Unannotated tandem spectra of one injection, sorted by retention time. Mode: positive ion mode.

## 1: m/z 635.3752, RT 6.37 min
DOMINANT, above 33% of base peak at m/z 635.3743.
INTERMEDIATE, 8-33% at m/z 97.0215 / 248.0845 / 269.1347 / 321.0970 / 438.1973 / 571.9601 / 590.6471 / 618.3732 / 633.3701.
MINOR, below 8% at m/z 149.1267 / 173.0951 / 214.1201 / 276.8821 / 310.9512 / 334.2072 / 339.1440 / 345.1906 / 350.2057 / 398.2084 / 405.1692 / 443.1113 / 451.2668 / 475.3644 / 477.1660 / 477.1982 / 544.0705 / 547.2023 / 558.7371 / 561.7922 / 591.3525 / 592.2403 / 618.0664 / 624.2746 / 632.3171 / 632.3757.

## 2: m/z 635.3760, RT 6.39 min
DOMINANT, above 33% of base peak at m/z 269.1376 / 389.2288 / 633.3622 / 635.3768.
INTERMEDIATE, 8-33% at m/z 115.0309 / 119.0833 / 145.0466 / 193.1160 / 208.1398 / 219.0378 / 220.0187 / 223.1409 / 267.1612 / 270.1336 / 291.9111 / 304.1046 / 333.2018 / 338.2289 / 378.1109 / 387.2231 / 391.0695 / 407.2496 / 449.0428 / 455.0023 / 466.9548 / 477.2688 / 493.7609 / 520.1838 / 565.3307 / 591.3607 / 617.3738 / 619.4055.
MINOR, below 8% at m/z 133.0935 / 390.2296 / 540.9288 / 565.1164.

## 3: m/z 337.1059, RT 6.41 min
DOMINANT, above 33% of base peak at m/z 337.1089.
INTERMEDIATE, 8-33% at m/z 132.9880 / 197.9929 / 263.0150 / 335.1671 / 335.2252.
MINOR, below 8% at m/z 133.0595 / 161.0266 / 164.9812 / 200.9365 / 238.1779 / 288.9840 / 291.1612 / 291.2037 / 292.6900 / 321.2416 / 335.0172.

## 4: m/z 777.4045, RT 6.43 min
DOMINANT, above 33% of base peak at m/z 777.4045.
INTERMEDIATE, 8-33% at m/z 441.7050.
MINOR, below 8% at m/z 107.0888 / 131.0842 / 135.1211 / 151.1102 / 158.9447 / 165.0282 / 185.1235 / 215.0962 / 253.1023 / 267.1602 / 269.1811 / 284.1602 / 301.1403 / 313.2818 / 395.7254 / 446.1476 / 469.2158 / 485.1072 / 500.7892 / 519.1841 / 530.7017 / 536.0657 / 558.3463 / 563.1373 / 565.2639 / 569.2707 / 576.3834 / 652.3154 / 659.2360 / 660.4981 / 666.4101 / 734.4017 / 773.3722 / 774.5351.

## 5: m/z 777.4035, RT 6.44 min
DOMINANT, above 33% of base peak at m/z 777.4034.
INTERMEDIATE, 8-33% at m/z 137.0664 / 163.1189 / 273.1795 / 285.1711 / 331.1967 / 470.2099 / 515.6888 / 580.5659 / 591.2737 / 685.3721 / 693.9799 / 695.8215 / 775.3786.
MINOR, below 8% at m/z 135.1094 / 218.9244 / 219.1753 / 233.9780 / 251.1582 / 283.1518 / 292.2013 / 321.2409 / 390.1705 / 390.9618 / 404.2006 / 420.9244 / 467.2094 / 469.2166 / 470.1702 / 497.1881 / 527.2181 / 561.4073 / 601.3099 / 661.9390 / 701.0991 / 739.0081.

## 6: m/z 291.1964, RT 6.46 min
DOMINANT, above 33% of base peak at m/z 291.1993.
INTERMEDIATE, 8-33% at m/z 83.0829 / 119.0816 / 133.0821 / 269.1427.
MINOR, below 8% at m/z 125.0912 / 189.1125 / 201.1534 / 223.1314 / 249.9885 / 286.1016.

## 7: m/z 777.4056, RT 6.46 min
DOMINANT, above 33% of base peak at m/z 777.4086.
INTERMEDIATE, 8-33% at m/z 135.0904 / 277.2036 / 292.0755 / 303.0478 / 374.1217 / 451.2652 / 467.1909 / 507.5839 / 538.8121 / 542.9977 / 587.2337 / 626.3793 / 649.3205 / 693.3421 / 702.7114 / 775.4003.
MINOR, below 8% at m/z 133.0953 / 167.1420 / 285.1670 / 287.1251 / 478.3018 / 516.8574 / 523.3030 / 532.9735 / 552.2859 / 552.3137 / 594.3425 / 615.3477 / 653.3845 / 672.9681 / 736.0549 / 757.3761 / 773.4108 / 774.8518 / 775.2288.

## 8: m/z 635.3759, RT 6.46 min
DOMINANT, above 33% of base peak at m/z 633.3522 / 635.3734.
INTERMEDIATE, 8-33% at m/z 116.0662 / 149.1293 / 158.0854 / 163.1100 / 165.0515 / 207.1084 / 213.1487 / 267.1563 / 279.1028 / 291.1719 / 308.1364 / 320.2446 / 321.9670 / 329.1741 / 331.1501 / 333.2099 / 338.0948 / 351.0165 / 365.1607 / 377.9706 / 389.2097 / 410.1483 / 423.2765 / 425.2051 / 452.9404 / 465.4011 / 477.7312 / 524.2959 / 537.9916 / 574.3114 / 591.1766 / 594.3760 / 632.3514 / 633.8759.

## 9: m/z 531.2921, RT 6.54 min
DOMINANT, above 33% of base peak at m/z 531.2933.
INTERMEDIATE, 8-33% at m/z 97.0155 / 165.0903.
MINOR, below 8% at m/z 87.0793 / 88.0804 / 121.0640 / 133.0858 / 145.1156 / 153.0543 / 177.0564 / 177.1500 / 191.1050 / 233.1906 / 246.9135 / 251.1256 / 287.1680 / 303.0240 / 307.1551 / 351.1776 / 355.1224 / 370.1346 / 403.0411 / 418.8800 / 421.2433 / 443.2336 / 475.1930 / 493.1698 / 496.3062 / 512.3721 / 515.3632 / 516.3555 / 519.7614 / 521.7610 / 528.4187 / 529.2679 / 529.3310.

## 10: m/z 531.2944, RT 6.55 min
DOMINANT, above 33% of base peak at m/z 531.2971.
INTERMEDIATE, 8-33% at m/z 145.1166 / 251.1257.
MINOR, below 8% at m/z 87.0758 / 105.0664 / 119.0442 / 135.1137 / 145.1410 / 166.0912 / 193.0706 / 203.1174 / 233.1944 / 236.8268 / 252.1120 / 252.1664 / 258.9182 / 262.2086 / 277.2151 / 281.1625 / 281.1922 / 286.1664 / 303.1534 / 303.1884 / 401.3632 / 401.7389 / 422.1382 / 436.0392 / 447.0168 / 466.2104 / 482.0205 / 515.1083 / 515.2724 / 515.3735 / 516.8953 / 528.3734 / 529.3641.

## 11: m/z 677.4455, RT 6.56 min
DOMINANT, above 33% of base peak at m/z 677.4492.
MINOR, below 8% at m/z 116.0578 / 117.0862 / 121.0620 / 198.1360 / 202.9165 / 233.1802 / 263.1777 / 292.2221 / 305.9811 / 362.8584 / 374.9935 / 383.0239 / 385.2096 / 434.0826 / 445.1533 / 451.1946 / 530.9369 / 538.2275 / 567.1066 / 567.2106 / 568.2307 / 574.8419 / 583.1602 / 583.2389 / 629.3119 / 637.8945 / 657.4794 / 666.7771 / 673.8533 / 674.3859 / 675.2969 / 675.3526 / 675.3823 / 675.4301 / 675.5008.

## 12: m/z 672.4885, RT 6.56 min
DOMINANT, above 33% of base peak at m/z 117.0882 / 175.1298 / 669.4186 / 670.4186 / 672.4946.
INTERMEDIATE, 8-33% at m/z 101.0560 / 115.0684 / 121.1019 / 189.1115 / 220.0137 / 234.1862 / 262.8858 / 274.2831 / 291.2162 / 305.1406 / 341.9726 / 379.1728 / 389.7780 / 423.1865 / 434.4784 / 451.3120 / 461.8108 / 464.8832 / 500.7770 / 511.1972 / 520.1096 / 541.9664 / 552.7572 / 572.7899 / 631.1952 / 639.4598 / 655.3964 / 655.4724 / 656.3587 / 665.9497 / 669.2198.

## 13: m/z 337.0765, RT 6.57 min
DOMINANT, above 33% of base peak at m/z 337.0777.
MINOR, below 8% at m/z 130.9984 / 158.9936 / 173.1002 / 184.9868 / 196.0337 / 199.1269 / 202.1086 / 211.1533 / 220.9603 / 224.0631 / 225.0579 / 226.1841 / 229.2279 / 261.1221 / 267.1387 / 267.9783 / 270.0010 / 293.1409 / 297.0817 / 299.0606 / 302.0633 / 308.9199 / 319.3789 / 335.2538.

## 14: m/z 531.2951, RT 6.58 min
DOMINANT, above 33% of base peak at m/z 531.2949.
INTERMEDIATE, 8-33% at m/z 209.1160 / 233.1906 / 251.1238.
MINOR, below 8% at m/z 89.0499 / 130.0481 / 131.0505 / 147.9604 / 189.1269 / 207.0554 / 268.2944 / 285.1004 / 285.1825 / 303.1758 / 304.1586 / 307.1474 / 331.1253 / 344.9265 / 353.0398 / 353.8032 / 354.3220 / 367.1747 / 377.0887 / 400.0961 / 403.2429 / 416.8645 / 426.2113 / 438.2441 / 448.1881 / 475.1422 / 490.0111 / 496.0298 / 500.9639 / 515.3369 / 516.3750 / 528.7490.

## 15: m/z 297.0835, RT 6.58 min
DOMINANT, above 33% of base peak at m/z 225.0453 / 266.9984 / 283.0307.
INTERMEDIATE, 8-33% at m/z 109.0661 / 133.9678 / 151.1120 / 156.0364 / 181.0869 / 194.1080 / 196.9970 / 207.1207 / 209.0172 / 210.9883 / 221.0759 / 226.0426 / 227.0182 / 229.0055 / 230.9981 / 239.0324 / 247.0061 / 247.0310 / 256.9733 / 265.0188 / 266.9262 / 266.9669 / 268.0032 / 281.0205 / 281.0511 / 282.0246 / 282.0509 / 284.0347 / 285.0095 / 285.0358 / 286.0264 / 290.1271 / 297.0832.

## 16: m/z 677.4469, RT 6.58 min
DOMINANT, above 33% of base peak at m/z 677.4470.
MINOR, below 8% at m/z 110.0959 / 115.0697 / 117.0752 / 117.0865 / 161.1364 / 202.1281 / 226.1330 / 245.1870 / 247.0824 / 324.1209 / 335.1890 / 336.9430 / 348.9030 / 349.1733 / 374.1626 / 406.2663 / 429.0297 / 429.2618 / 478.0333 / 487.3306 / 503.3248 / 511.5785 / 533.9865 / 549.3751 / 603.4073 / 611.2429 / 611.5900 / 646.0374 / 656.3601 / 663.2698 / 670.4874 / 674.5377 / 675.3477 / 675.4261 / 675.5209.

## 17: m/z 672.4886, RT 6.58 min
DOMINANT, above 33% of base peak at m/z 117.0853 / 669.4114 / 670.4268 / 672.4916.
INTERMEDIATE, 8-33% at m/z 115.0607 / 120.0873 / 175.1313 / 189.0187 / 195.1220 / 229.1570 / 233.1911 / 234.1825 / 244.0062 / 259.0223 / 325.1730 / 337.1376 / 359.0388 / 373.0428 / 373.1894 / 384.9376 / 387.1866 / 389.2257 / 391.2422 / 404.2776 / 411.8109 / 459.9017 / 484.1102 / 484.5809 / 493.3345 / 509.1322 / 520.7714 / 526.2423 / 655.4370 / 669.2408 / 669.3516 / 669.5010.

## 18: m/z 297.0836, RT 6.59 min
DOMINANT, above 33% of base peak at m/z 225.0429 / 267.0009 / 281.0544 / 283.0307.
INTERMEDIATE, 8-33% at m/z 91.0570 / 207.0323 / 209.0098 / 223.0265 / 227.0236 / 248.9908 / 265.0206 / 268.0004 / 284.0348 / 297.0829.
MINOR, below 8% at m/z 175.1410 / 191.0028 / 192.9788 / 196.9622 / 202.9957 / 210.0125 / 210.9951 / 212.0188 / 214.0066 / 220.9630 / 226.0385 / 226.9853 / 228.9977 / 229.0183 / 244.0063 / 247.0097 / 268.9953 / 276.1452 / 282.0435 / 284.9853 / 285.0272 / 295.2008.

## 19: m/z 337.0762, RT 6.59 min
DOMINANT, above 33% of base peak at m/z 337.0771.
MINOR, below 8% at m/z 105.0289 / 167.0007 / 170.0425 / 203.1635 / 206.0271 / 223.0148 / 224.0390 / 225.0420 / 225.9994 / 226.0538 / 227.0434 / 228.0000 / 228.0390 / 228.0670 / 228.1517 / 242.9997 / 267.9995 / 277.0695 / 281.0160 / 282.0512 / 285.0188 / 297.0904 / 299.0910 / 299.1147 / 303.0643 / 304.0496 / 319.3138 / 335.1189 / 335.2192 / 335.2571 / 335.3048.

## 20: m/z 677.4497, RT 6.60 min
DOMINANT, above 33% of base peak at m/z 677.4443.
INTERMEDIATE, 8-33% at m/z 674.4901.
MINOR, below 8% at m/z 131.0861 / 164.9876 / 267.0824 / 271.0693 / 272.0302 / 272.2763 / 285.0249 / 308.1910 / 321.2415 / 324.9134 / 337.0734 / 352.9846 / 367.2449 / 369.2446 / 372.0445 / 386.0195 / 411.0211 / 442.9998 / 455.0715 / 470.9477 / 476.9550 / 485.0391 / 509.3025 / 524.0586 / 529.1155 / 532.9807 / 582.4608 / 586.0928 / 604.9240 / 609.7603 / 619.2007 / 639.2551 / 671.3904 / 675.4965.

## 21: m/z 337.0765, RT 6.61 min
DOMINANT, above 33% of base peak at m/z 337.0760.
INTERMEDIATE, 8-33% at m/z 227.0432 / 302.0552.
MINOR, below 8% at m/z 168.9862 / 171.0995 / 174.1047 / 223.0262 / 225.0567 / 226.0309 / 226.0665 / 235.9179 / 245.2227 / 249.1187 / 252.9674 / 261.8846 / 270.0038 / 284.0260 / 297.0834 / 299.0595 / 300.0586 / 303.0467 / 315.0348 / 335.0686.

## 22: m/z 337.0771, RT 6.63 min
DOMINANT, above 33% of base peak at m/z 337.0776.
INTERMEDIATE, 8-33% at m/z 98.9748 / 225.0445 / 303.0415.
MINOR, below 8% at m/z 105.0290 / 192.9827 / 219.0517 / 224.9911 / 262.9961 / 282.8968 / 284.0479 / 302.0671 / 329.1400 / 335.0699 / 335.2209.

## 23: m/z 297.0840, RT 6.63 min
DOMINANT, above 33% of base peak at m/z 225.0491 / 226.0385 / 266.9991 / 281.0534 / 283.0338.
INTERMEDIATE, 8-33% at m/z 83.0315 / 114.0762 / 125.0909 / 135.1205 / 154.0817 / 181.0484 / 195.1046 / 196.0529 / 202.9526 / 203.0594 / 207.0019 / 217.1567 / 223.0295 / 227.0347 / 240.9483 / 247.0103 / 248.9922 / 249.9825 / 257.2502 / 267.9971 / 268.3183 / 269.0010 / 275.9615 / 284.0397 / 285.0333.

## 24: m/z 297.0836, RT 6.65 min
DOMINANT, above 33% of base peak at m/z 103.9757 / 160.9974 / 224.0339 / 266.9985 / 281.0494 / 283.0339.
INTERMEDIATE, 8-33% at m/z 176.9144 / 191.0018 / 191.9962 / 265.0336 / 268.0053 / 273.0313 / 282.0459.

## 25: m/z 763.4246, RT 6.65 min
DOMINANT, above 33% of base peak at m/z 763.4266.
INTERMEDIATE, 8-33% at m/z 469.2084 / 525.3580 / 549.1769.
MINOR, below 8% at m/z 133.0988 / 140.0676 / 177.1178 / 188.0934 / 203.8363 / 269.0698 / 277.2148 / 282.0525 / 286.1748 / 368.0859 / 371.1750 / 388.8872 / 415.2485 / 449.3158 / 463.3079 / 487.2988 / 521.1784 / 522.1882 / 526.3528 / 535.2817 / 539.2436 / 544.3733 / 558.1632 / 562.2775 / 575.0296 / 579.3254 / 591.1591 / 694.3470 / 713.1553 / 743.2406 / 759.4554 / 760.4803.

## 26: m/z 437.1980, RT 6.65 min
DOMINANT, above 33% of base peak at m/z 343.0876 / 437.1937.
INTERMEDIATE, 8-33% at m/z 229.0725 / 285.1046 / 288.0954 / 293.0625 / 304.1091 / 327.0227 / 341.0540 / 344.0884 / 347.0789 / 354.1887 / 381.1989 / 390.1987 / 395.2043 / 423.3152.
MINOR, below 8% at m/z 131.0762 / 194.1256 / 236.0416 / 275.0843 / 286.0542 / 315.0853 / 326.0803 / 330.0652 / 383.1161 / 401.0365.

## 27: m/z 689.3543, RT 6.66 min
DOMINANT, above 33% of base peak at m/z 689.3489.
INTERMEDIATE, 8-33% at m/z 465.2112 / 466.2184.
MINOR, below 8% at m/z 105.0673 / 117.0918 / 119.0724 / 126.0530 / 147.1131 / 169.9425 / 172.1100 / 199.1524 / 261.1068 / 291.2004 / 292.2050 / 302.1553 / 306.0979 / 351.1915 / 357.0836 / 395.0865 / 409.2488 / 411.1217 / 455.0995 / 467.2230 / 511.8436 / 520.7129 / 523.3950 / 545.1240 / 614.4855 / 619.1130 / 633.3544 / 642.3411 / 648.0093 / 657.4401 / 686.3690 / 686.4384 / 687.3560.

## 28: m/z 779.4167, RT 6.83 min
DOMINANT, above 33% of base peak at m/z 779.4178.
INTERMEDIATE, 8-33% at m/z 89.0555 / 111.1111 / 115.0727 / 119.0826 / 171.1165 / 177.1118 / 201.0369 / 233.1962 / 263.1542 / 295.1050 / 302.0857 / 359.2083 / 365.2678 / 373.1167 / 463.1492 / 465.2327 / 485.3026 / 490.5913 / 510.2458 / 511.2583 / 525.2277 / 535.2964 / 554.8345 / 560.0454 / 665.8807 / 677.1110 / 679.3241 / 693.3658 / 705.0363 / 735.3045 / 745.2012 / 775.3904 / 775.4279 / 776.4277 / 777.4249.

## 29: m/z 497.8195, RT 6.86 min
DOMINANT, above 33% of base peak at m/z 89.0555 / 133.0837 / 188.1026 / 210.1147 / 221.1413 / 232.1280 / 239.1441 / 370.2354 / 437.2287 / 489.3161 / 489.8128.
INTERMEDIATE, 8-33% at m/z 107.0623 / 152.1172 / 177.1086 / 222.1433 / 253.1525 / 254.1447 / 261.1322 / 262.1277 / 265.1652 / 283.1762 / 304.1921 / 305.1544 / 326.2242 / 327.2120 / 349.1991 / 371.1454 / 393.2058 / 415.2565 / 431.2826 / 481.2573 / 486.8848 / 487.3176 / 490.8020 / 495.2624 / 496.2558.

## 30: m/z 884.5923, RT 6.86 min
DOMINANT, above 33% of base peak at m/z 89.0536 / 884.5991.
INTERMEDIATE, 8-33% at m/z 87.0415 / 121.0608 / 133.0838 / 141.0537 / 147.0820 / 155.1065 / 159.0059 / 204.1493 / 214.1503 / 218.1300 / 246.0190 / 259.2162 / 275.2085 / 276.2171 / 309.1912 / 337.1088 / 357.1938 / 385.2038 / 391.2176 / 453.2690 / 465.2731 / 469.2152 / 502.1762 / 597.3182 / 605.1580 / 648.3765 / 726.9390 / 793.5928 / 794.5161 / 815.1787 / 864.4790 / 867.5831 / 873.8674 / 881.5770.

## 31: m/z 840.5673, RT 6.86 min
DOMINANT, above 33% of base peak at m/z 840.5687.
INTERMEDIATE, 8-33% at m/z 89.0545 / 133.0864 / 148.8968 / 175.0843 / 183.0935 / 193.1261 / 208.1403 / 209.1068 / 221.1496 / 233.1968 / 259.2104 / 265.1654 / 281.1446 / 287.2391 / 351.1841 / 352.1742 / 353.2260 / 379.8454 / 457.1081 / 467.8284 / 495.2581 / 520.5573 / 630.7083 / 638.1778 / 641.6348 / 643.3508 / 648.2761 / 745.9775 / 753.1720 / 823.5562 / 824.5428 / 825.5659 / 836.6078 / 837.3040 / 837.4188.

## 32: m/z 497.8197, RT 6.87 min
DOMINANT, above 33% of base peak at m/z 89.0576 / 133.0833 / 147.0791 / 166.0894 / 177.1114 / 254.1423 / 259.2105 / 276.1534 / 489.8110.
INTERMEDIATE, 8-33% at m/z 80.0425 / 155.0972 / 175.0970 / 188.0965 / 199.1240 / 210.1132 / 210.1428 / 221.1408 / 232.1288 / 239.1513 / 243.1483 / 265.1792 / 271.1912 / 282.1915 / 283.1861 / 298.1645 / 305.1520 / 315.2157 / 326.7049 / 334.6956 / 368.8766 / 370.2363 / 393.2084 / 430.7668 / 478.3203 / 485.0745 / 487.3248.

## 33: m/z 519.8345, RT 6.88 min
DOMINANT, above 33% of base peak at m/z 89.0544 / 133.0845 / 221.1432.
INTERMEDIATE, 8-33% at m/z 124.0701 / 147.0740 / 177.1140 / 195.1189 / 199.0927 / 199.1272 / 210.1195 / 218.1533 / 230.1513 / 232.1314 / 243.1548 / 251.0775 / 252.1720 / 254.1395 / 265.1815 / 276.1613 / 295.6966 / 297.1260 / 315.2253 / 327.2082 / 337.2289 / 344.2386 / 348.2361 / 348.7192 / 349.2217 / 365.1569 / 367.7571 / 389.2293 / 459.2863 / 478.3107 / 509.3342 / 511.2867 / 511.3195.

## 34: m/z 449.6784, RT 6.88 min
DOMINANT, above 33% of base peak at m/z 84.0427 / 130.0486 / 449.6786.
INTERMEDIATE, 8-33% at m/z 85.0456 / 89.0425 / 131.0586 / 133.0844 / 164.9265 / 166.0883 / 177.0367 / 243.0387 / 246.1213 / 252.0951 / 252.9906 / 260.0929 / 278.9708 / 282.1122 / 286.1288 / 302.0685 / 305.1669 / 348.8475 / 395.6581 / 405.0591 / 409.1567 / 412.2829 / 420.1693 / 423.1871 / 434.1513 / 434.2893 / 441.1631 / 445.2113.

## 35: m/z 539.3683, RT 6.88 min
DOMINANT, above 33% of base peak at m/z 133.0848 / 177.1109 / 254.1468 / 537.3427.
INTERMEDIATE, 8-33% at m/z 89.0549 / 90.0600 / 124.0800 / 174.1229 / 199.1223 / 210.1180 / 211.1206 / 219.1005 / 221.1372 / 243.1476 / 248.1463 / 251.0908 / 259.2158 / 265.1578 / 276.1546 / 287.1459 / 300.2065 / 309.2020 / 323.7601 / 375.0479 / 392.7562 / 438.2334 / 461.2133 / 481.2541 / 495.2495 / 520.3203 / 525.2881 / 526.2623 / 530.8588 / 533.3275 / 533.8334 / 537.2964.

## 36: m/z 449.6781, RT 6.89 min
DOMINANT, above 33% of base peak at m/z 130.0479 / 449.6813.
INTERMEDIATE, 8-33% at m/z 84.0401 / 131.0512 / 252.1012 / 380.1714 / 412.1625 / 441.1700 / 441.6622 / 444.1904.
MINOR, below 8% at m/z 89.0554 / 102.0500 / 169.0579 / 177.0368 / 218.1667 / 238.1024 / 243.0517 / 253.1067 / 263.1488 / 273.0960 / 273.1272 / 285.0759 / 296.1073 / 341.1511 / 388.1635 / 395.7100 / 402.1538 / 415.1723 / 418.1624 / 430.1884 / 434.8005 / 440.6712 / 442.1600 / 446.1926.

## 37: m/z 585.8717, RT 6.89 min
DOMINANT, above 33% of base peak at m/z 133.0842 / 221.1396 / 575.3900 / 585.8765.
INTERMEDIATE, 8-33% at m/z 107.0639 / 135.0833 / 173.0950 / 174.1032 / 177.1052 / 188.1049 / 197.0844 / 199.1313 / 208.1239 / 230.1476 / 232.1345 / 241.1577 / 243.1539 / 244.1544 / 254.1401 / 337.2255 / 337.7334 / 369.3945 / 375.2040 / 412.2835 / 415.2654 / 553.3060 / 566.3701 / 566.8723 / 569.3105 / 574.8727 / 577.3590 / 577.8740 / 582.3596 / 582.8162 / 583.3903 / 583.8992.

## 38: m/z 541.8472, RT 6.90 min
DOMINANT, above 33% of base peak at m/z 89.0570 / 133.0814 / 147.0792 / 177.1079 / 221.1395 / 232.1278 / 298.1700 / 371.2393 / 459.2799 / 477.2701 / 481.2561.
INTERMEDIATE, 8-33% at m/z 80.0511 / 103.0522 / 124.0844 / 155.0988 / 172.0867 / 175.0925 / 175.1446 / 188.0965 / 210.1094 / 210.1336 / 215.1655 / 222.0909 / 233.1078 / 241.1178 / 254.1453 / 265.1698 / 293.2123 / 315.2186 / 347.1733 / 358.1236 / 498.5031 / 507.5117 / 531.3774 / 539.2744 / 541.8479.

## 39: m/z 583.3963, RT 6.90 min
DOMINANT, above 33% of base peak at m/z 89.0541 / 177.1112 / 254.1443 / 581.3679.
INTERMEDIATE, 8-33% at m/z 87.0379 / 133.0824 / 199.1352 / 210.1130 / 221.1360 / 232.0966 / 232.1271 / 239.1622 / 265.1588 / 274.1836 / 276.1571 / 304.1917 / 309.1747 / 319.1543 / 320.1780 / 326.2041 / 371.2249 / 387.2165 / 388.2508 / 393.2089 / 432.8202 / 437.2349 / 468.2313 / 489.1382 / 521.7977 / 525.2826 / 547.5365 / 566.8403 / 574.8868 / 574.9390 / 575.3693 / 577.3622.

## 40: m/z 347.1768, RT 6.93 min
DOMINANT, above 33% of base peak at m/z 347.1728.
INTERMEDIATE, 8-33% at m/z 156.0325 / 268.1455 / 345.2045.
MINOR, below 8% at m/z 158.9947 / 161.0260 / 174.1021 / 175.1594 / 191.0201 / 195.0095 / 199.0093 / 213.1805 / 225.0476 / 227.0248 / 237.0243 / 237.0628 / 271.1976 / 277.0795 / 284.1887 / 288.9283 / 300.9165 / 306.8759 / 325.9240 / 331.1920 / 333.0512 / 335.1519 / 338.1737 / 344.1776.

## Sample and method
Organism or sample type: Citrus sinensis
Mass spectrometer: maXis 4G
Extract: ethanol (100%)
Material: leaf
Title: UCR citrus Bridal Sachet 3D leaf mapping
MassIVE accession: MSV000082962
